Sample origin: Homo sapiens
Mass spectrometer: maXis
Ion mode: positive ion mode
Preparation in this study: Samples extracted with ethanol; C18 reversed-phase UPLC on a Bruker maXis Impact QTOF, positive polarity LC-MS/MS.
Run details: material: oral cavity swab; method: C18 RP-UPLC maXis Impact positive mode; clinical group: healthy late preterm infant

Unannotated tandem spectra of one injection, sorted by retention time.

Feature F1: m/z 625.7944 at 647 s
117.0918 (25), 157.1042 (14), 175.1333 (22), 186.1248 (11), 313.1989 (15), 331.2106 (17), 351.2285 (12), 371.2406 (12), 380.2476 (25), 389.2529 (40), 409.2699 (29), 409.7720 (16), 438.2901 (29), 438.7927 (17), 447.2945 (53), 467.3111 (24), 467.8150 (15), 496.3347 (20), 505.3356 (44), 525.3518 (19), 540.0086 (12), 563.3799 (39), 564.3849 (13), 621.4202 (39), 622.0321 (61), 622.4245 (15), 623.0351 (100), 624.0377 (17)

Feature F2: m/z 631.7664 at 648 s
117.0917 (1), 174.0716 (3), 203.0934 (3), 209.0333 (1), 232.1146 (2), 247.0488 (2), 249.0634 (3), 251.0577 (1), 261.1364 (1), 305.0909 (1), 307.1053 (2), 365.1465 (1), 389.2508 (1), 423.1884 (2), 447.2955 (2), 481.2311 (1), 505.3391 (2), 539.2744 (1), 563.3765 (2), 621.4205 (3), 628.4243 (1), 628.7647 (97), 629.0992 (100), 629.4335 (62), 629.7681 (25), 630.1025 (9)

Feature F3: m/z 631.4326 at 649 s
117.0916 (1), 174.0726 (2), 175.0710 (1), 203.0927 (2), 209.0338 (2), 232.1143 (2), 247.0492 (2), 249.0631 (2), 261.1364 (1), 307.1053 (2), 365.1492 (2), 389.2507 (2), 423.1907 (2), 447.2953 (2), 481.2304 (1), 505.3383 (2), 539.2729 (1), 563.3781 (2), 597.3168 (1), 621.4214 (3), 622.4237 (1), 628.4202 (1), 628.6595 (1), 628.7647 (87), 629.0991 (100), 629.4340 (58), 629.7674 (24)

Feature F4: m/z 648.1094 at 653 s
115.0765 (3), 117.0907 (8), 175.1343 (4), 203.0942 (3), 213.9294 (4), 231.9408 (4), 232.1128 (3), 254.9574 (3), 261.1361 (6), 313.1995 (4), 337.1053 (21), 380.2488 (4), 387.2368 (4), 389.2516 (8), 409.2688 (7), 438.2891 (6), 445.2795 (5), 447.2937 (9), 448.2990 (4), 467.3107 (8), 467.8165 (4), 503.3146 (3), 505.3376 (6), 561.3677 (3), 563.3786 (6), 619.3998 (4), 621.4199 (9), 648.1120 (100)

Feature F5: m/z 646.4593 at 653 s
115.0760 (90), 117.0918 (100), 157.1214 (43), 174.0714 (43), 175.1322 (58), 186.1232 (46), 203.0937 (42), 231.9440 (53), 261.1396 (33), 313.1961 (41), 331.2090 (33), 337.1051 (84), 380.7528 (31), 387.2382 (33), 389.2519 (91), 409.2671 (78), 409.7757 (33), 438.2893 (84), 445.2831 (50), 447.2956 (92), 448.2962 (38), 467.3099 (68), 496.3322 (38), 503.3229 (41), 505.3365 (98), 561.3690 (38), 563.3762 (95), 621.4198 (87)

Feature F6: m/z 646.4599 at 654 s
115.0755 (63), 117.0909 (67), 157.1205 (30), 175.1329 (56), 186.1249 (43), 231.9415 (33), 313.2016 (31), 331.2127 (32), 337.1057 (49), 380.2489 (42), 387.2366 (39), 389.2516 (81), 409.2684 (73), 409.7646 (31), 438.2897 (69), 438.7914 (38), 445.2823 (34), 447.2942 (99), 448.2975 (33), 467.3099 (45), 496.3306 (32), 496.8299 (32), 505.3328 (75), 525.3536 (33), 563.3770 (68), 619.4047 (36), 621.4209 (100), 622.4247 (45)

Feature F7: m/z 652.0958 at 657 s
155.0794 (2), 174.0725 (6), 175.0711 (2), 203.0928 (4), 209.0313 (3), 232.1141 (4), 247.0478 (3), 249.0629 (5), 251.0590 (2), 261.1357 (2), 290.1578 (2), 307.1042 (2), 337.1055 (13), 338.1101 (2), 365.1476 (3), 423.1904 (3), 447.2948 (2), 481.2329 (3), 505.3347 (3), 539.2733 (2), 597.3183 (2), 621.4224 (5), 648.1140 (7), 648.4459 (80), 648.7803 (100), 649.1149 (65), 649.4493 (23), 649.7860 (5)

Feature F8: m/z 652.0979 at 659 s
155.0795 (2), 174.0722 (5), 203.0944 (4), 209.0312 (3), 232.1138 (4), 233.1126 (2), 247.0477 (2), 249.0646 (4), 261.1344 (2), 305.0908 (2), 307.1037 (3), 337.1041 (7), 347.1384 (2), 365.1470 (3), 389.2555 (2), 423.1901 (3), 447.2950 (3), 481.2314 (2), 505.3379 (3), 563.3814 (4), 597.3145 (2), 621.4198 (4), 648.1140 (7), 648.4464 (79), 648.7806 (100), 649.1162 (61), 649.4494 (20), 649.7846 (7)

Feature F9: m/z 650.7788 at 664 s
174.0717 (1), 203.0938 (1), 249.0633 (1), 337.1054 (2), 389.2516 (1), 447.2954 (1), 505.3391 (1), 563.3762 (2), 621.4200 (2), 648.1118 (81), 648.4462 (100), 648.7808 (59), 649.1152 (25)

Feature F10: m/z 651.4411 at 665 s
174.0720 (2), 203.0934 (1), 232.1153 (1), 249.0645 (1), 337.1055 (3), 365.1456 (1), 563.3759 (1), 621.4184 (2), 648.1116 (66), 648.4467 (100), 648.7810 (58), 649.1141 (27), 649.4495 (10), 649.7856 (3)

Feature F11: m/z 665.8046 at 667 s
115.0759 (89), 117.0921 (70), 174.0724 (53), 175.1318 (75), 186.1261 (43), 203.0926 (43), 232.1140 (49), 233.1749 (47), 290.1590 (36), 351.2277 (48), 365.1422 (43), 380.2484 (66), 387.2343 (43), 389.2518 (61), 409.2724 (61), 437.2837 (42), 438.2858 (76), 445.2782 (68), 447.2919 (86), 448.3044 (40), 467.3140 (44), 496.3279 (52), 503.3190 (44), 505.3346 (100), 561.3629 (50), 563.3752 (84), 621.4222 (79), 663.4684 (50)

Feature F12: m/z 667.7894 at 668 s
99.0809 (4), 115.0756 (5), 117.0913 (6), 157.1240 (4), 175.0718 (5), 175.1348 (5), 232.1138 (5), 261.1354 (6), 290.1565 (5), 371.2437 (4), 380.2454 (6), 387.2363 (6), 389.2536 (9), 409.2704 (6), 437.2838 (5), 438.2852 (9), 438.7965 (5), 445.2804 (5), 447.2961 (10), 467.3081 (8), 496.3326 (8), 503.3228 (4), 505.3374 (12), 525.3589 (4), 561.3693 (4), 563.3795 (7), 621.4172 (7), 667.7936 (100)
